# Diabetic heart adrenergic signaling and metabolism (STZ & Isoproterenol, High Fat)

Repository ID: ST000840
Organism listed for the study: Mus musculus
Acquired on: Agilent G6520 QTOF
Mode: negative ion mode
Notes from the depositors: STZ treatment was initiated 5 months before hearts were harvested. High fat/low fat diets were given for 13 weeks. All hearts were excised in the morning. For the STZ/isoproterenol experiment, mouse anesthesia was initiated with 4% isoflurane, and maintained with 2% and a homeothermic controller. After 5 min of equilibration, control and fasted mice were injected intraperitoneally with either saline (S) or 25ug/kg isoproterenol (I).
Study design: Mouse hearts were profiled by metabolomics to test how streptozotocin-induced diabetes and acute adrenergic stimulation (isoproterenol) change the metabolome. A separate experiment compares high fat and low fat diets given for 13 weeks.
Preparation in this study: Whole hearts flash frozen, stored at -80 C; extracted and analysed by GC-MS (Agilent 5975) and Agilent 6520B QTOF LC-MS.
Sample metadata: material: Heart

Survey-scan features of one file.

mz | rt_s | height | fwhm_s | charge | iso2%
278.159 | 1129 | 5.6e2 | 8 | - | -
503.283 | 1130 | 1.1e3 | 7 | - | -
476.341 | 1130 | 8.4e2 | 7 | - | -
477.282 | 1130 | 7.0e2 | 10 | - | -
219.858 | 1131 | 7.9e2 | 4 | - | -
197.819 | 1131 | 7.3e2 | 6 | - | -
299.831 | 1131 | 6.8e2 | 9 | - | -
120.050 | 1131 | 6.5e2 | 6 | - | -
195.823 | 1131 | 6.1e2 | 6 | - | -
236.004 | 1132 | 8.5e2 | 6 | - | -
462.287 | 1133 | 9.9e2 | 7 | - | -
155.961 | 1133 | 9.1e2 | 6 | - | -
313.976 | 1133 | 7.2e2 | 9 | - | -
693.974 | 1133 | 7.0e2 | 27 | - | -
297.838 | 1134 | 1.2e3 | 6 | - | -
174.971 | 1134 | 1.1e3 | 6 | - | -
435.299 | 1134 | 1.1e3 | 6 | - | -
137.145 | 1134 | 9.1e2 | 6 | - | -
268.915 | 1134 | 9.0e2 | 4 | - | -
294.905 | 1134 | 8.4e2 | 4 | - | -
490.307 | 1134 | 7.7e2 | 7 | - | -
283.279 | 1134 | 7.3e2 | 8 | - | -
162.850 | 1134 | 6.6e2 | 7 | - | -
380.918 | 1134 | 6.1e2 | 9 | - | -
136.038 | 1135 | 1.1e3 | 4 | - | -
396.969 | 1135 | 1.1e3 | 8 | - | -
247.061 | 1135 | 8.9e2 | 5 | - | -
364.252 | 1135 | 8.0e2 | 6 | - | -
197.972 | 1135 | 8.0e2 | 6 | - | -
711.950 | 1135 | 7.3e2 | 18 | - | -
617.360 | 1135 | 5.6e2 | 7 | - | -
515.302 | 1136 | 8.2e2 | 7 | - | -
255.837 | 1136 | 6.3e2 | 7 | - | -
445.287 | 1136 | 5.7e2 | 12 | - | -
432.280 | 1136 | 5.7e2 | 6 | - | -
673.373 | 1137 | 6.1e2 | 13 | - | -
396.876 | 1139 | 1.0e3 | 9 | - | -
335.909 | 1139 | 7.4e2 | 6 | - | -
530.326 | 1140 | 8.5e2 | 10 | - | -
314.915 | 1140 | 6.1e2 | 6 | - | -
235.925 | 1140 | 6.0e2 | 20 | - | -
462.277 | 1142 | 9.6e2 | 14 | - | -
147.030 | 1142 | 6.2e2 | 8 | - | -
473.279 | 1143 | 8.8e2 | 11 | - | -
299.823 | 1143 | 8.3e2 | 10 | - | -
173.079 | 1143 | 7.2e2 | 21 | - | -
459.307 | 1143 | 7.0e2 | 25 | - | -
444.245 | 1143 | 6.8e2 | 18 | - | -
257.929 | 1144 | 1.1e3 | 11 | - | -
219.846 | 1144 | 8.7e2 | 48 | - | -
255.822 | 1144 | 6.7e2 | 18 | - | -
408.283 | 1145 | 1.2e3 | 19 | - | -
311.907 | 1145 | 1.0e3 | 24 | - | -
370.870 | 1145 | 8.6e2 | 24 | - | -
337.901 | 1145 | 7.6e2 | 16 | - | -
136.893 | 1146 | 7.8e2 | 10 | - | -
346.879 | 1146 | 6.8e2 | 6 | - | -
216.918 | 1146 | 6.1e2 | 11 | - | -
347.209 | 1146 | 5.9e2 | 9 | - | -
581.369 | 1147 | 1.0e3 | 89 | - | -
276.930 | 1147 | 6.9e2 | 10 | - | -
352.860 | 1147 | 6.7e2 | 10 | - | -
197.809 | 1147 | 6.4e2 | 37 | - | -
211.081 | 1147 | 5.7e2 | 8 | - | -
116.960 | 1148 | 1.1e3 | 12 | - | -
938.998 | 1148 | 8.2e2 | 53 | - | -
274.054 | 1148 | 5.8e2 | 16 | - | -
294.893 | 1149 | 1.0e3 | 13 | - | -
432.269 | 1149 | 5.6e2 | 11 | - | -
233.058 | 1151 | 9.8e2 | 9 | - | -
504.298 | 1151 | 8.5e2 | 30 | - | -
162.839 | 1152 | 7.7e2 | 29 | - | -
515.287 | 1152 | 7.1e2 | 37 | 1 | -
365.887 | 1152 | 6.7e2 | 9 | - | -
877.950 | 1152 | 6.4e2 | 46 | - | -
326.963 | 1153 | 1.1e3 | 7 | - | -
294.890 | 1153 | 9.1e2 | 14 | - | -
603.961 | 1154 | 1.1e3 | 63 | - | -
473.275 | 1154 | 9.7e2 | 9 | - | -
264.037 | 1154 | 9.0e2 | 9 | - | -
635.359 | 1154 | 7.6e2 | 27 | - | -
323.005 | 1154 | 7.5e2 | 6 | - | -
464.272 | 1154 | 6.4e2 | 40 | - | -
345.087 | 1154 | 5.9e2 | 11 | - | -
416.271 | 1155 | 7.4e2 | 18 | - | -
168.987 | 1155 | 5.9e2 | 12 | - | -
423.276 | 1156 | 9.8e2 | 57 | 1 | -
391.576 | 1157 | 7.9e2 | 10 | - | -
188.980 | 1157 | 6.6e2 | 13 | - | -
330.916 | 1157 | 5.6e2 | 8 | - | -
477.265 | 1158 | 7.5e2 | 16 | - | -
450.319 | 1159 | 7.3e2 | 7 | - | -
617.347 | 1160 | 6.1e2 | 72 | - | -
195.906 | 1161 | 1.2e3 | 30 | - | -
501.271 | 1161 | 8.7e2 | 9 | - | -
505.275 | 1161 | 7.6e2 | 9 | - | -
138.977 | 1161 | 7.1e2 | 4 | - | -
138.939 | 1161 | 6.5e2 | 18 | - | -
419.277 | 1161 | 6.2e2 | 15 | - | -
364.239 | 1162 | 7.9e2 | 31 | - | -
273.886 | 1163 | 9.4e2 | 20 | - | -
408.869 | 1163 | 6.5e2 | 7 | - | -
350.870 | 1164 | 1.1e3 | 9 | - | -
254.910 | 1164 | 1.0e3 | 3 | - | -
260.918 | 1164 | 6.6e2 | 10 | - | -
158.933 | 1164 | 5.9e2 | 6 | - | -
116.930 | 1165 | 1.2e3 | 34 | - | -
350.864 | 1165 | 1.2e3 | 14 | - | -
1017.963 | 1165 | 1.1e3 | 10 | - | -
426.884 | 1165 | 1.1e3 | 7 | - | -
693.973 | 1165 | 6.1e2 | 50 | - | -
177.038 | 1165 | 5.6e2 | 9 | - | -
440.872 | 1166 | 5.9e2 | 15 | - | -
475.302 | 1166 | 5.7e2 | 14 | - | -
255.234 | 1167 | 1.2e3 | 112 | - | -
314.907 | 1167 | 9.4e2 | 22 | - | -
136.893 | 1167 | 7.8e2 | 16 | - | -
938.997 | 1168 | 9.5e2 | 35 | - | -
338.897 | 1168 | 9.4e2 | 33 | - | -
257.820 | 1168 | 6.5e2 | 34 | - | -
473.280 | 1169 | 9.6e2 | 12 | - | -
120.038 | 1169 | 6.8e2 | 28 | - | -
200.951 | 1169 | 6.1e2 | 16 | - | -
294.893 | 1170 | 1.1e3 | 7 | - | -
444.904 | 1171 | 8.8e2 | 13 | - | -
138.985 | 1171 | 6.1e2 | 10 | - | -
444.897 | 1172 | 7.5e2 | 9 | - | -
88.989 | 1172 | 6.4e2 | 13 | - | -
444.245 | 1172 | 6.2e2 | 30 | - | -
491.272 | 1173 | 6.0e2 | 10 | - | -
432.260 | 1173 | 6.0e2 | 16 | - | -
197.959 | 1174 | 1.1e3 | 20 | - | -
348.917 | 1174 | 1.1e3 | 8 | - | -
530.322 | 1174 | 7.9e2 | 85 | - | -
368.921 | 1174 | 6.8e2 | 7 | - | -
505.279 | 1174 | 6.4e2 | 17 | - | -
273.881 | 1174 | 6.3e2 | 10 | - | -
465.256 | 1174 | 6.1e2 | 8 | - | -
176.046 | 1175 | 1.0e3 | 43 | - | -
991.950 | 1175 | 7.2e2 | 89 | - | -
338.893 | 1175 | 7.2e2 | 5 | - | -
490.296 | 1175 | 7.2e2 | 22 | - | -
192.961 | 1175 | 6.1e2 | 11 | - | -
432.265 | 1175 | 6.0e2 | 28 | - | -
476.333 | 1176 | 9.0e2 | 35 | - | -
316.883 | 1176 | 6.9e2 | 6 | - | -
141.015 | 1176 | 5.7e2 | 27 | - | -
473.281 | 1177 | 9.4e2 | 10 | - | -
513.298 | 1177 | 7.0e2 | 18 | - | -
504.301 | 1177 | 6.0e2 | 6 | - | -
440.876 | 1178 | 6.6e2 | 22 | - | -
318.885 | 1178 | 6.3e2 | 34 | - | -
278.154 | 1178 | 5.8e2 | 59 | - | -
352.860 | 1180 | 9.7e2 | 37 | - | -
270.934 | 1180 | 9.0e2 | 9 | - | -
215.913 | 1180 | 7.4e2 | 12 | - | -
116.960 | 1182 | 1.2e3 | 27 | - | -
297.823 | 1182 | 9.8e2 | 53 | - | -
162.839 | 1182 | 6.2e2 | 70 | - | -
325.024 | 1183 | 1.1e3 | 19 | - | -
120.040 | 1183 | 7.1e2 | 6 | - | -
532.313 | 1183 | 5.9e2 | 35 | - | -
283.265 | 1185 | 8.3e2 | 51 | - | -
450.313 | 1185 | 7.5e2 | 5 | - | -
136.892 | 1185 | 7.4e2 | 17 | - | -
390.255 | 1186 | 1.2e3 | 100 | - | -
116.930 | 1186 | 1.0e3 | 5 | - | -
959.972 | 1186 | 9.3e2 | 14 | - | -
501.263 | 1186 | 8.3e2 | 23 | - | -
215.916 | 1186 | 6.2e2 | 9 | - | -
635.356 | 1187 | 7.3e2 | 94 | - | -
418.233 | 1187 | 5.7e2 | 14 | - | -
195.909 | 1190 | 1.0e3 | 46 | - | -
1015.993 | 1190 | 5.8e2 | 51 | - | -
419.035 | 1191 | 1.2e3 | 10 | - | -
368.037 | 1191 | 9.8e2 | 8 | - | -
439.055 | 1191 | 8.0e2 | 9 | - | -
421.033 | 1191 | 6.8e2 | 7 | - | -
116.956 | 1192 | 1.0e3 | 7 | - | -
404.015 | 1192 | 7.8e2 | 10 | - | -
515.288 | 1192 | 6.2e2 | 17 | - | -
383.058 | 1193 | 1.2e3 | 9 | - | -
176.900 | 1193 | 1.2e3 | 15 | - | -
174.060 | 1193 | 7.4e2 | 65 | - | -
230.917 | 1193 | 7.1e2 | 66 | - | -
490.295 | 1193 | 6.3e2 | 10 | - | -
505.279 | 1193 | 6.2e2 | 9 | - | -
488.289 | 1194 | 7.1e2 | 7 | - | -
711.938 | 1195 | 7.9e2 | 6 | - | -
958.240 | 1195 | 5.7e2 | 10 | - | -
416.271 | 1196 | 8.5e2 | 32 | - | -
235.925 | 1196 | 7.7e2 | 9 | - | -
270.896 | 1196 | 7.3e2 | 10 | - | -
419.272 | 1196 | 6.3e2 | 11 | - | -
270.933 | 1196 | 5.8e2 | 13 | - | -
462.270 | 1198 | 9.8e2 | 7 | - | -
1010.006 | 1198 | 9.2e2 | 160 | - | -
247.047 | 1198 | 9.0e2 | 12 | - | -
365.893 | 1199 | 8.5e2 | 36 | - | -
448.271 | 1199 | 6.7e2 | 24 | - | -
